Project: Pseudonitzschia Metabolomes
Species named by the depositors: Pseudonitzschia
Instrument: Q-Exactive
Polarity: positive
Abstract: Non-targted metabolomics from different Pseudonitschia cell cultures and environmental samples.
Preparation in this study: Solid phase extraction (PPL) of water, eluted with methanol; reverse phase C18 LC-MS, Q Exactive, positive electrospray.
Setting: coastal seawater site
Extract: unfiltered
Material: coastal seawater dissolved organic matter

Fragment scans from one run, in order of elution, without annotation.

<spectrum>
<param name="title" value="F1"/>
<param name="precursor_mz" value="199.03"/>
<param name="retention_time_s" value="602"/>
<mz_array>78.997 97.008 106.992 125.003 130.008 148.018 158.003 176.013</mz_array>
<intensity_array>4 18 41 100 4 5 47 29</intensity_array>
</spectrum>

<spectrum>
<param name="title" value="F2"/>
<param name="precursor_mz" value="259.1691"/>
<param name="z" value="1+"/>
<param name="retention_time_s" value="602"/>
<mz_array>132.057 133.101 157.102 161.096 171.117 175.112 175.149 185.132 188.084 199.112 203.107 203.143 241.159 259.169</mz_array>
<intensity_array>7 5 6 8 6 5 8 8 7 5 34 20 5 100</intensity_array>
</spectrum>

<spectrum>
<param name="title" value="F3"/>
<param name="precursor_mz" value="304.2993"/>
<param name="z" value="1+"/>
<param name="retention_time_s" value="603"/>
<mz_array>91.054 212.238 304.300</mz_array>
<intensity_array>45 27 100</intensity_array>
</spectrum>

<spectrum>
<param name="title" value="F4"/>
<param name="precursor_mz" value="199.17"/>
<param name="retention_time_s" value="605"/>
<mz_array>78.997 97.008 106.992 125.003 130.008 148.019 158.003 176.013 199.169</mz_array>
<intensity_array>4 19 41 100 3 6 47 29 4</intensity_array>
</spectrum>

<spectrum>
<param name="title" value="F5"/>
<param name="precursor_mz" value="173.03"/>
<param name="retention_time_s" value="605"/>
<mz_array>97.008 99.003 122.019 132.003 145.035 150.014 173.030</mz_array>
<intensity_array>3 12 68 24 3 100 6</intensity_array>
</spectrum>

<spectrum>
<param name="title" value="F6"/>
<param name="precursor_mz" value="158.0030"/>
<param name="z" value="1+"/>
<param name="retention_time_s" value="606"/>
<mz_array>78.997 97.008 106.992 120.024 125.003 130.008 148.019 158.003</mz_array>
<intensity_array>8 43 39 3 100 3 6 2</intensity_array>
</spectrum>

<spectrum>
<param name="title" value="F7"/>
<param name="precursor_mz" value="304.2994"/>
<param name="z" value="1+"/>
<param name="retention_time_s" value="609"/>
<mz_array>91.054 186.092 212.238 268.300 304.300</mz_array>
<intensity_array>41 2 24 15 100</intensity_array>
</spectrum>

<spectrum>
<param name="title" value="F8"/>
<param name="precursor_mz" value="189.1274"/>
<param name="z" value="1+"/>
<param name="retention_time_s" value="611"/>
<mz_array>105.070 119.086 133.101 138.034 143.086 145.101 147.117 148.019 156.094 159.117 161.133 166.029 171.117 189.128</mz_array>
<intensity_array>1 23 1 1 1 2 3 2 6 1 1 4 17 100</intensity_array>
</spectrum>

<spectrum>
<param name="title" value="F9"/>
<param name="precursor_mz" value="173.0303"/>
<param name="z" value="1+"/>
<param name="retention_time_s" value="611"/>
<mz_array>97.008 99.003 104.008 122.019 132.003 145.035 150.014 173.030</mz_array>
<intensity_array>3 12 2 68 23 4 100 6</intensity_array>
</spectrum>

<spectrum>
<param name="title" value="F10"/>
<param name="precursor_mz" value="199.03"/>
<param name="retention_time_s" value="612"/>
<mz_array>78.997 97.008 106.992 125.003 130.008 148.019 158.003 176.014</mz_array>
<intensity_array>4 18 41 100 3 6 47 30</intensity_array>
</spectrum>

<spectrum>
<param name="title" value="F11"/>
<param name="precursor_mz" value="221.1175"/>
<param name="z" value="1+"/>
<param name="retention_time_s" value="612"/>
<mz_array>95.049 111.044 125.060 133.101 137.060 151.112 161.096 165.055 174.985 175.112 179.107 193.122 203.107 221.118</mz_array>
<intensity_array>2 2 7 5 36 8 14 43 6 8 10 26 4 100</intensity_array>
</spectrum>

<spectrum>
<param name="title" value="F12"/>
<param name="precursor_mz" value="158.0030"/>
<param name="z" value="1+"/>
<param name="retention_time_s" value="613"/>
<mz_array>78.997 97.008 106.992 120.024 125.003 130.008 148.019</mz_array>
<intensity_array>8 43 38 3 100 3 6</intensity_array>
</spectrum>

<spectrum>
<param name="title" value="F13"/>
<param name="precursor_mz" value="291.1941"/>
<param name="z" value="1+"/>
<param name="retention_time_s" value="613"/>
<mz_array>81.069 85.100 89.059 95.084 151.097 191.143 224.928 226.924 233.154 241.005 249.185 255.288 273.185 291.195</mz_array>
<intensity_array>4 5 10 3 4 14 4 17 7 6 100 8 5 80</intensity_array>
</spectrum>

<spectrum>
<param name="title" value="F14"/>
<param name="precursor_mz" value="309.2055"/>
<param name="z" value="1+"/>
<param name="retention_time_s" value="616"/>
<mz_array>85.029 87.044 89.060 115.039 133.101 137.060 151.097 161.097 165.055 175.112 193.123 203.107 221.118 253.144</mz_array>
<intensity_array>20 8 7 61 13 9 8 6 25 19 19 8 100 30</intensity_array>
</spectrum>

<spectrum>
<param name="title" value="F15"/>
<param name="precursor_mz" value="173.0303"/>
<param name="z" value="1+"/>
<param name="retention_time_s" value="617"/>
<mz_array>97.008 99.003 122.019 132.004 145.035 150.014 173.030</mz_array>
<intensity_array>2 12 66 22 4 100 6</intensity_array>
</spectrum>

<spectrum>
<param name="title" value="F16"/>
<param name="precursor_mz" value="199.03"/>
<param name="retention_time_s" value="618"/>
<mz_array>78.997 97.008 106.992 125.003 130.008 148.019 158.003 176.014</mz_array>
<intensity_array>3 18 40 100 3 5 47 31</intensity_array>
</spectrum>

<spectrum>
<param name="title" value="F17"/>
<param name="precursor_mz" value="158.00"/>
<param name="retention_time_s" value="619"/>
<mz_array>78.997 97.008 106.992 120.024 125.003 130.008 148.019 158.003</mz_array>
<intensity_array>6 44 37 3 100 4 6 2</intensity_array>
</spectrum>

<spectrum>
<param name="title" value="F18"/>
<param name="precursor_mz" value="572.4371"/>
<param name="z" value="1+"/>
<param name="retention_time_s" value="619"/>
<mz_array>85.101 87.044 89.060 104.107 107.071 117.091 133.086 177.112 184.074 229.217 273.242 304.957 447.347 555.412</mz_array>
<intensity_array>26 4 100 3 3 9 56 17 11 9 8 3 4 9</intensity_array>
</spectrum>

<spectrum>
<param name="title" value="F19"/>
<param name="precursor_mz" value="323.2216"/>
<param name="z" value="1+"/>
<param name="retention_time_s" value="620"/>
<mz_array>81.070 85.065 93.070 95.086 105.070 107.086 121.101 133.101 157.101 181.122 221.154 249.185 305.212 323.221</mz_array>
<intensity_array>7 5 5 6 5 5 6 5 5 7 100 7 17 15</intensity_array>
</spectrum>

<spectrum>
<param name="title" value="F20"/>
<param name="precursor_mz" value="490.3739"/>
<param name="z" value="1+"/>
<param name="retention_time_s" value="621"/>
<mz_array>86.097 104.107 132.102 490.375</mz_array>
<intensity_array>3 99 19 100</intensity_array>
</spectrum>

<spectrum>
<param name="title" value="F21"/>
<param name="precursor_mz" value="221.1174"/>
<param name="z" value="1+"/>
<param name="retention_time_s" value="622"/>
<mz_array>133.101 137.060 161.096 165.055 175.112 179.107 193.122 203.107 221.118</mz_array>
<intensity_array>3 11 100 72 24 59 3 22 64</intensity_array>
</spectrum>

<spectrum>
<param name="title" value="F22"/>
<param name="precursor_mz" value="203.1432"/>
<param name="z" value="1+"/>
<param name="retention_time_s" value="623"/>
<mz_array>119.086 143.086 145.101 155.085 156.093 157.101 159.117 161.096 161.133 170.109 185.133 203.143</mz_array>
<intensity_array>3 1 1 1 1 6 1 1 2 12 31 100</intensity_array>
</spectrum>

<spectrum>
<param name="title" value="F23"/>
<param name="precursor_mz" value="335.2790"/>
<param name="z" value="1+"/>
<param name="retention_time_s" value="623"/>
<mz_array>83.086 85.101 89.060 107.070 133.086 151.097 177.112 193.065 195.061 195.123 261.185 266.121 312.127 335.275</mz_array>
<intensity_array>4 25 100 7 37 4 7 8 7 19 8 6 13 6</intensity_array>
</spectrum>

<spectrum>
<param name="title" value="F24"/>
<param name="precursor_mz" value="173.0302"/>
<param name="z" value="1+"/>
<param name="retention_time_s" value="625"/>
<mz_array>97.008 99.003 122.019 132.004 145.035 150.014 173.030</mz_array>
<intensity_array>2 12 65 21 4 100 7</intensity_array>
</spectrum>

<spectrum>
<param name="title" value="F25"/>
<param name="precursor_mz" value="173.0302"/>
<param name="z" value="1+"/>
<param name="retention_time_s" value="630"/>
<mz_array>97.008 99.003 122.019 132.004 145.035 150.014 173.030</mz_array>
<intensity_array>2 11 64 20 4 100 7</intensity_array>
</spectrum>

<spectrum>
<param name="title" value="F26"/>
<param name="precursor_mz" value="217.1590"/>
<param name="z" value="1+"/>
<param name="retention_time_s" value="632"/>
<mz_array>80.948 119.086 133.101 157.101 159.117 161.096 166.029 171.117 175.112 175.148 176.014 184.125 199.148 217.159</mz_array>
<intensity_array>1 1 7 2 2 1 2 4 2 6 1 13 18 100</intensity_array>
</spectrum>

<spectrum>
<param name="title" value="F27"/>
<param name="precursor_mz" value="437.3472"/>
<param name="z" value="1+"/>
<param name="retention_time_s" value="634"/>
<mz_array>83.086 85.101 87.044 87.081 89.060 99.117 103.075 131.107 133.086 141.164 177.112 185.190 209.076 229.217</mz_array>
<intensity_array>5 57 6 13 100 5 7 8 18 5 8 4 6 6</intensity_array>
</spectrum>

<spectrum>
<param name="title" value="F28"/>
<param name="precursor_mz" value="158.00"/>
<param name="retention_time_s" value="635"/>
<mz_array>78.997 97.008 106.992 120.024 125.003 130.008 148.019</mz_array>
<intensity_array>6 44 36 3 100 3 6</intensity_array>
</spectrum>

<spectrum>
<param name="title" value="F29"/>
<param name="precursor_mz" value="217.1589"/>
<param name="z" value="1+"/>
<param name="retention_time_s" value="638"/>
<mz_array>119.086 133.101 143.086 157.101 159.117 161.096 170.109 171.117 173.133 175.112 175.148 184.125 199.148 217.159</mz_array>
<intensity_array>2 3 2 6 3 4 3 18 3 1 2 3 16 100</intensity_array>
</spectrum>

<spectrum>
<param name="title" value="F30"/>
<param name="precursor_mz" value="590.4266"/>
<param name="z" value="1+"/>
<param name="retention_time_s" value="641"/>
<mz_array>85.101 87.044 89.060 121.065 133.086 147.080 165.091 177.112 247.206 291.232 335.260 447.257 447.348 573.400</mz_array>
<intensity_array>21 13 100 26 73 12 18 20 24 41 11 9 9 18</intensity_array>
</spectrum>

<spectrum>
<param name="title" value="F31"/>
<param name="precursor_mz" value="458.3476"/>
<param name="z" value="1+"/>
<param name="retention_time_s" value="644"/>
<mz_array>85.101 89.060 93.070 121.065 133.086 147.080 165.091 177.112 209.117 247.206 291.232 315.180 441.321 447.348</mz_array>
<intensity_array>23 92 9 82 68 13 54 12 23 16 26 100 28 8</intensity_array>
</spectrum>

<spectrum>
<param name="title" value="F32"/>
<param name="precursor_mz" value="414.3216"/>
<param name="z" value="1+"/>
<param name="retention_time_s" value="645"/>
<mz_array>85.101 89.060 93.070 121.065 133.086 147.081 165.091 177.112 183.102 209.117 271.154 291.232 396.420 397.295</mz_array>
<intensity_array>18 54 10 79 29 7 47 8 5 13 100 8 10 10</intensity_array>
</spectrum>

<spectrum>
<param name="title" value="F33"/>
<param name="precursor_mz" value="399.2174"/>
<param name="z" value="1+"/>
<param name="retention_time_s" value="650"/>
<mz_array>159.009 171.005 189.016 313.181 315.156 341.268 381.253 399.215</mz_array>
<intensity_array>7 7 4 5 46 7 5 100</intensity_array>
</spectrum>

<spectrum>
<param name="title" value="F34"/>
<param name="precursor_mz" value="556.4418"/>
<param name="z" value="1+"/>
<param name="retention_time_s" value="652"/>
<mz_array>85.101 87.044 89.060 97.101 111.117 117.091 133.086 177.112 221.139 257.247 301.274 371.229 447.346 539.416</mz_array>
<intensity_array>18 5 100 4 4 7 53 18 4 7 4 6 4 9</intensity_array>
</spectrum>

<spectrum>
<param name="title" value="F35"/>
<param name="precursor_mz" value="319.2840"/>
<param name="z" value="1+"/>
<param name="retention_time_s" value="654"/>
<mz_array>83.086 85.101 87.081 89.060 97.101 99.117 103.075 117.091 141.164 151.097 185.190 243.232</mz_array>
<intensity_array>4 100 13 11 3 6 18 4 4 5 3 2</intensity_array>
</spectrum>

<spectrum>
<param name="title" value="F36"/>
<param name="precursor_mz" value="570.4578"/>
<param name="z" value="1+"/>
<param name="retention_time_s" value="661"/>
<mz_array>85.101 87.044 89.060 131.107 133.086 177.112 239.149 257.248 315.127 359.078 359.149 371.226 447.348 553.272</mz_array>
<intensity_array>16 6 100 10 52 12 6 10 28 27 4 4 5 4</intensity_array>
</spectrum>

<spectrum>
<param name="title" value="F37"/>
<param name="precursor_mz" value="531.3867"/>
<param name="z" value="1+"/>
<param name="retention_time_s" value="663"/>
<mz_array>89.060 111.042 127.037 199.095 309.130 319.123 320.124 367.128 381.824 456.557 531.388</mz_array>
<intensity_array>2 2 1 2 1 1 1 1 1 1 100</intensity_array>
</spectrum>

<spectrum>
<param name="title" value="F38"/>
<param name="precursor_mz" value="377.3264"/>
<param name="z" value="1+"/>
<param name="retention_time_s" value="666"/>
<mz_array>83.086 85.101 87.044 87.081 89.060 97.101 99.117 103.075 107.070 111.117 131.107 133.086 147.102 257.247</mz_array>
<intensity_array>4 70 8 11 100 9 6 13 6 6 10 8 5 6</intensity_array>
</spectrum>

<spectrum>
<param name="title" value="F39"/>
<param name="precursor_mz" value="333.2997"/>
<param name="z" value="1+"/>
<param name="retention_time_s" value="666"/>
<mz_array>83.086 85.101 87.044 87.081 89.060 97.101 99.117 103.075 107.071 111.117 131.107 147.102 161.042 189.074</mz_array>
<intensity_array>5 50 9 4 100 6 4 6 5 3 5 4 3 3</intensity_array>
</spectrum>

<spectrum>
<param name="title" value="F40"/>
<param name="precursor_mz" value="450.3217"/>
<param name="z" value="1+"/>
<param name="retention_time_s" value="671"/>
<mz_array>81.070 83.086 85.065 85.101 97.101 123.117 127.112 141.128 149.023 447.348 450.318</mz_array>
<intensity_array>4 8 4 23 2 20 6 100 10 3 5</intensity_array>
</spectrum>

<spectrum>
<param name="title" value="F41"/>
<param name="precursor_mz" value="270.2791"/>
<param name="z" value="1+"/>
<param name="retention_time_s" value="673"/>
<mz_array>81.031 87.034 158.154 213.071 270.279</mz_array>
<intensity_array>1 1 30 1 100</intensity_array>
</spectrum>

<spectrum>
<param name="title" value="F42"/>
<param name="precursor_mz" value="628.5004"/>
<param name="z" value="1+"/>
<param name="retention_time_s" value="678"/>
<mz_array>83.086 85.101 87.044 89.060 97.101 107.071 117.091 131.070 133.086 177.112 221.138 285.279 447.347 611.475</mz_array>
<intensity_array>4 16 7 100 5 3 7 3 59 17 4 7 5 7</intensity_array>
</spectrum>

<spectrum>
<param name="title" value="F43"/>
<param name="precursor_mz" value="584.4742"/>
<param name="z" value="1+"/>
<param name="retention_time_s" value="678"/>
<mz_array>83.086 85.101 87.044 89.060 97.101 111.117 117.091 133.086 177.112 285.278 329.305 371.228 447.347 567.449</mz_array>
<intensity_array>4 17 6 100 6 4 7 61 16 6 4 4 5 9</intensity_array>
</spectrum>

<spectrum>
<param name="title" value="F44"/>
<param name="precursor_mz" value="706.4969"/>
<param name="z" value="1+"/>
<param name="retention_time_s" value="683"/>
<mz_array>327.078 383.141 439.204 495.266 551.330 607.392 663.454</mz_array>
<intensity_array>11 35 59 100 42 38 23</intensity_array>
</spectrum>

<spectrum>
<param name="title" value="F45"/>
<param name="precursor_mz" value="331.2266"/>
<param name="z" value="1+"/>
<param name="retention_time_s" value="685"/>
<mz_array>79.054 81.070 91.054 93.070 95.086 105.070 107.086 117.070 119.086 129.055 131.086 133.101 155.071 331.226</mz_array>
<intensity_array>73 49 100 67 47 83 40 31 58 26 43 30 26 33</intensity_array>
</spectrum>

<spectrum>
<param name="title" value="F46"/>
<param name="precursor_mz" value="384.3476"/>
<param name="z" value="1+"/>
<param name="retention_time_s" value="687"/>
<mz_array>81.070 83.086 95.086 97.101 109.101 111.117 114.092 121.101 135.117 149.133 163.148 303.305 321.315 338.342</mz_array>
<intensity_array>15 22 16 27 12 15 11 10 14 10 9 20 30 100</intensity_array>
</spectrum>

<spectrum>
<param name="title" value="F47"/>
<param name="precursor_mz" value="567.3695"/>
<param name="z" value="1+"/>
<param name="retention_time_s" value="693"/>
<mz_array>90.977 158.965 226.952 277.177 327.160 567.370</mz_array>
<intensity_array>4 5 10 100 57 19</intensity_array>
</spectrum>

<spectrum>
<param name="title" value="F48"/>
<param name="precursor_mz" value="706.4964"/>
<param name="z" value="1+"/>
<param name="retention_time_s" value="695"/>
<mz_array>327.077 383.141 439.204 495.267 551.329 607.392 663.455</mz_array>
<intensity_array>12 28 57 100 47 48 32</intensity_array>
</spectrum>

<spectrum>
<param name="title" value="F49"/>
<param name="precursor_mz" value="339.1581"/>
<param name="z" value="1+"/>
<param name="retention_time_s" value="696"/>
<mz_array>95.085 109.101 123.116 137.132 142.939 188.084 289.286 339.156</mz_array>
<intensity_array>4 3 3 2 91 2 2 100</intensity_array>
</spectrum>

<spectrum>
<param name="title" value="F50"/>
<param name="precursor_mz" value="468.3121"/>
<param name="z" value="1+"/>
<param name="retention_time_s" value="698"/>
<mz_array>94.026 144.009 397.275 468.312</mz_array>
<intensity_array>20 100 39 29</intensity_array>
</spectrum>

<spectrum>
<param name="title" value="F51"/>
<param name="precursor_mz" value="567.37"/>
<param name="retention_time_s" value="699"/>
<mz_array>90.977 158.964 226.952 277.177 327.160 362.926 429.319 567.372</mz_array>
<intensity_array>39 43 73 100 44 6 6 18</intensity_array>
</spectrum>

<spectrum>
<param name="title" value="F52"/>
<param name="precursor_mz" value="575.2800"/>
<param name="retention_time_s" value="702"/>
<mz_array>142.939 239.088 371.163 439.147 455.336 495.327 575.285</mz_array>
<intensity_array>1 1 13 3 11 3 100</intensity_array>
</spectrum>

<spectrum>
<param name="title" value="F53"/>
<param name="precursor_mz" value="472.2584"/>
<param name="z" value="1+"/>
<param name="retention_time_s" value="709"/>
<mz_array>217.942 376.320 390.335 406.112 472.258</mz_array>
<intensity_array>3 54 100 4 5</intensity_array>
</spectrum>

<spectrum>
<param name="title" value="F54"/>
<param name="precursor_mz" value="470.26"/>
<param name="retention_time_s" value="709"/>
<mz_array>80.948 89.060 107.026 115.020 151.053 195.078 371.164 376.320 390.335</mz_array>
<intensity_array>5 20 23 4 13 7 23 51 100</intensity_array>
</spectrum>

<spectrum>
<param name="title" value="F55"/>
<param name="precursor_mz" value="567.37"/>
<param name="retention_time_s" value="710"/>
<mz_array>90.977 144.993 158.964 183.175 226.952 277.177 327.160 362.928 371.163 567.365</mz_array>
<intensity_array>51 3 61 2 98 100 34 8 3 16</intensity_array>
</spectrum>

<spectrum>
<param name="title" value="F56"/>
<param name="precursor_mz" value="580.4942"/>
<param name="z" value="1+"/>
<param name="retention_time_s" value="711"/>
<mz_array>81.070 90.055 95.086 97.101 107.086 121.101 135.117 142.938 164.921 233.227 251.237 280.264 340.285 358.296</mz_array>
<intensity_array>4 100 8 4 3 3 2 4 2 3 2 3 43 12</intensity_array>
</spectrum>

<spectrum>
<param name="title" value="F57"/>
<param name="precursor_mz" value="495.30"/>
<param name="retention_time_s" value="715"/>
<mz_array>128.985 184.025 187.884 310.937 424.891 486.436</mz_array>
<intensity_array>83 96 83 100 96 91</intensity_array>
</spectrum>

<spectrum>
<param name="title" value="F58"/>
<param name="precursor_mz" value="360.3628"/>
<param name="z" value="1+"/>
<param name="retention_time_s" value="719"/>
<mz_array>91.054 119.086 268.300 360.364</mz_array>
<intensity_array>40 1 27 100</intensity_array>
</spectrum>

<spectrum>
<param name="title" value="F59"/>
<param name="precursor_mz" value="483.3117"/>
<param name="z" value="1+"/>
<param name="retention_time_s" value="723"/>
<mz_array>109.026 159.009 347.293 397.275 483.312</mz_array>
<intensity_array>3 100 9 68 82</intensity_array>
</spectrum>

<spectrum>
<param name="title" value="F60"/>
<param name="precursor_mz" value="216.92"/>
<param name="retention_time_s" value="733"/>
<mz_array>80.948 90.977 107.967</mz_array>
<intensity_array>100 30 2</intensity_array>
</spectrum>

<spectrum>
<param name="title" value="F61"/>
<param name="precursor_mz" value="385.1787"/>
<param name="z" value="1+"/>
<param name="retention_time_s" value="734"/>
<mz_array>239.153 270.202 319.221 385.179</mz_array>
<intensity_array>2 2 2 100</intensity_array>
</spectrum>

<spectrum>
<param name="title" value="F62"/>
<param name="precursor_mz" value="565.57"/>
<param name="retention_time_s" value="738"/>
<mz_array>281.295 282.279 299.305 309.326 310.310 327.337</mz_array>
<intensity_array>29 100 21 31 95 20</intensity_array>
</spectrum>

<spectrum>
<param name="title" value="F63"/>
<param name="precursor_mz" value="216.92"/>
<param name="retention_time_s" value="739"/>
<mz_array>80.948 90.977 107.967</mz_array>
<intensity_array>100 28 3</intensity_array>
</spectrum>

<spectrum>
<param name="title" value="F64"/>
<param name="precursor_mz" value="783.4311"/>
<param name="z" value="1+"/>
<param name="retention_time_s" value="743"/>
<mz_array>198.965 270.986 273.182 288.997 329.027 362.738 430.342 555.221 557.422 783.430</mz_array>
<intensity_array>2 10 3 3 13 1 2 49 2 100</intensity_array>
</spectrum>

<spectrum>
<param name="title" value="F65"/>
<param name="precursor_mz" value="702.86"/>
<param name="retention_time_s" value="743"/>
<mz_array>90.977 158.964 226.952 294.938 362.927 430.915</mz_array>
<intensity_array>40 58 100 5 21 5</intensity_array>
</spectrum>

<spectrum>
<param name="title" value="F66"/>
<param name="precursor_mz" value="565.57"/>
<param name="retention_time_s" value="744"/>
<mz_array>97.102 105.001 281.295 282.279 299.306 309.326 310.310 327.337 565.568</mz_array>
<intensity_array>3 9 28 92 20 26 100 17 8</intensity_array>
</spectrum>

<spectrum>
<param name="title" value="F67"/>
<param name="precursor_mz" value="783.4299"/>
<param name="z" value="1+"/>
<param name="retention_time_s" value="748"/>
<mz_array>80.987 87.088 198.964 270.986 273.180 288.997 329.026 555.222 679.809 783.431</mz_array>
<intensity_array>2 1 2 8 6 3 13 54 2 100</intensity_array>
</spectrum>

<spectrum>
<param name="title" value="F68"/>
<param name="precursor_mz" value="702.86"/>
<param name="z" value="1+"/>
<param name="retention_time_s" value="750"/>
<mz_array>90.977 158.964 226.952 294.938 362.927 430.912</mz_array>
<intensity_array>36 48 100 4 18 5</intensity_array>
</spectrum>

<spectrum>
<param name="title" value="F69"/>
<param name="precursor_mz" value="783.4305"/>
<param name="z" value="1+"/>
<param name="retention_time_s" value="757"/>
<mz_array>108.034 136.902 228.979 270.986 273.180 329.028 400.103 424.291 551.689 555.221 655.492 726.533 783.431</mz_array>
<intensity_array>1 2 1 8 6 15 2 1 1 47 1 1 100</intensity_array>
</spectrum>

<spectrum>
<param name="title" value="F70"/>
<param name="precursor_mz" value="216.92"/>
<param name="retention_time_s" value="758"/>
<mz_array>80.948 90.977 107.967</mz_array>
<intensity_array>100 28 2</intensity_array>
</spectrum>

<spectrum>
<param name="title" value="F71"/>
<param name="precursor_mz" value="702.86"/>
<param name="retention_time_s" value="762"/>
<mz_array>90.977 158.964 226.952 294.939 362.927 430.914</mz_array>
<intensity_array>42 54 100 6 21 5</intensity_array>
</spectrum>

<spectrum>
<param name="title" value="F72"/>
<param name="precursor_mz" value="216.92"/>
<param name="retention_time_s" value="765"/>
<mz_array>80.948 90.977</mz_array>
<intensity_array>100 28</intensity_array>
</spectrum>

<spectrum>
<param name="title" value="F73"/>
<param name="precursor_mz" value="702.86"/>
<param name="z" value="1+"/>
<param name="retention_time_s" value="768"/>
<mz_array>90.977 158.964 226.952 294.938 362.927 430.914</mz_array>
<intensity_array>38 49 100 5 19 5</intensity_array>
</spectrum>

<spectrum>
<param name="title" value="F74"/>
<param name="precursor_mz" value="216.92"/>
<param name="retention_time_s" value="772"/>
<mz_array>80.948 90.977</mz_array>
<intensity_array>100 29</intensity_array>
</spectrum>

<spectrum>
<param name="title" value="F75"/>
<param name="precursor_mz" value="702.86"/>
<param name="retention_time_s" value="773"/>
<mz_array>90.977 158.964 226.952 294.940 362.927 430.914</mz_array>
<intensity_array>40 51 100 5 20 5</intensity_array>
</spectrum>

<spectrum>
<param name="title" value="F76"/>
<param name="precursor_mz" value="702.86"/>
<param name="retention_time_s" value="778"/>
<mz_array>90.977 158.964 226.952 294.939 362.927 430.916 635.394</mz_array>
<intensity_array>36 52 100 6 22 5 2</intensity_array>
</spectrum>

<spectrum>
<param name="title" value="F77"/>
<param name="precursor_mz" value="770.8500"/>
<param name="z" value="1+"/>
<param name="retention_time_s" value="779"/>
<mz_array>90.977 158.964 226.952 294.938 362.927 430.913</mz_array>
<intensity_array>35 49 100 3 20 11</intensity_array>
</spectrum>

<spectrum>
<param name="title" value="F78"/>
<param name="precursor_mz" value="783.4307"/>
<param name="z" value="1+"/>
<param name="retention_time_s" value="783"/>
<mz_array>270.986 273.180 286.983 288.997 329.028 453.283 555.222 579.368 783.431</mz_array>
<intensity_array>9 5 1 4 16 1 55 3 100</intensity_array>
</spectrum>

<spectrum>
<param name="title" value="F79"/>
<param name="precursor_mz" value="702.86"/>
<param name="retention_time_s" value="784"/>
<mz_array>90.977 158.964 226.952 294.939 362.927 430.914</mz_array>
<intensity_array>32 46 100 5 22 6</intensity_array>
</spectrum>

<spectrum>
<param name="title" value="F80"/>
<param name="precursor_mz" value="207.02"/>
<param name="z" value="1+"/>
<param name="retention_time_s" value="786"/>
<mz_array>84.960 115.964 116.972 133.975 138.980 156.991 165.991 171.971 178.990 184.002</mz_array>
<intensity_array>4 100 8 46 2 9 8 7 2 14</intensity_array>
</spectrum>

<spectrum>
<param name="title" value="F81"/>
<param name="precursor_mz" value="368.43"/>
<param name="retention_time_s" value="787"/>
<mz_array>188.973 216.968 238.968 248.953 266.963 276.947 294.957 296.954 304.942 306.912 322.953 324.950 344.895 368.426</mz_array>
<intensity_array>7 21 9 20 12 28 24 10 82 8 50 19 17 100</intensity_array>
</spectrum>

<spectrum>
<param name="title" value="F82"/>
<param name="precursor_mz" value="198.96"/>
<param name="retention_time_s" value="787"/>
<mz_array>78.997 97.008 106.992 125.002 130.008 148.018 158.003 176.013 188.973</mz_array>
<intensity_array>5 22 52 100 3 4 46 20 5</intensity_array>
</spectrum>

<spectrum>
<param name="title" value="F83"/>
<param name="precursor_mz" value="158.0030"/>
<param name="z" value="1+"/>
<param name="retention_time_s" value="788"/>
<mz_array>78.997 97.008 106.992 125.003 148.019 158.003</mz_array>
<intensity_array>15 44 59 100 3 2</intensity_array>
</spectrum>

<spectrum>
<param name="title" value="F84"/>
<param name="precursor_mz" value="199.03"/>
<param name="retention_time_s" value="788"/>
<mz_array>78.997 97.008 106.992 125.002 130.008 148.018 158.003 176.013 188.973</mz_array>
<intensity_array>6 20 52 100 3 4 49 24 4</intensity_array>
</spectrum>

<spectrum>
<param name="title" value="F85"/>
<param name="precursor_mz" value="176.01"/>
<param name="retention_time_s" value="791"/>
<mz_array>78.997 97.008 106.992 125.003 130.008 138.034 148.019 158.003 166.029 176.014</mz_array>
<intensity_array>5 26 39 100 4 3 12 22 12 15</intensity_array>
</spectrum>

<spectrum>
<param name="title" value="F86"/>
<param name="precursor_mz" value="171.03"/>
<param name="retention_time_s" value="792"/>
<mz_array>78.997 97.008 102.013 120.024 130.008 148.019</mz_array>
<intensity_array>13 77 3 49 58 100</intensity_array>
</spectrum>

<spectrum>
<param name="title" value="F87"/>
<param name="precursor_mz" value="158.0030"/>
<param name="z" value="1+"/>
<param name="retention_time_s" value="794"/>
<mz_array>78.997 97.008 106.992 125.002 158.003</mz_array>
<intensity_array>16 45 59 100 2</intensity_array>
</spectrum>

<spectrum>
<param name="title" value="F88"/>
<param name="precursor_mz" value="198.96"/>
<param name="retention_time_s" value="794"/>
<mz_array>78.997 97.008 106.992 125.002 130.008 148.018 158.003 176.013 188.973</mz_array>
<intensity_array>4 21 46 100 3 4 44 23 5</intensity_array>
</spectrum>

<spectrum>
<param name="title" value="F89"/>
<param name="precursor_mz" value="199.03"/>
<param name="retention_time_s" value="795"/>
<mz_array>78.997 97.008 106.992 125.002 130.008 148.018 158.003 176.013 188.973</mz_array>
<intensity_array>4 19 47 100 2 3 46 25 4</intensity_array>
</spectrum>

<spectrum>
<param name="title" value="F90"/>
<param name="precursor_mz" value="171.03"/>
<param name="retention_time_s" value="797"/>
<mz_array>78.997 97.008 102.013 120.024 130.008 148.019</mz_array>
<intensity_array>11 79 3 48 59 100</intensity_array>
</spectrum>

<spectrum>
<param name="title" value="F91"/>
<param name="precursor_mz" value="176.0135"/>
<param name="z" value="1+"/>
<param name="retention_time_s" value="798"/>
<mz_array>78.997 97.008 106.992 125.003 130.008 148.019 158.003 166.029 176.013</mz_array>
<intensity_array>5 26 39 100 3 8 23 7 15</intensity_array>
</spectrum>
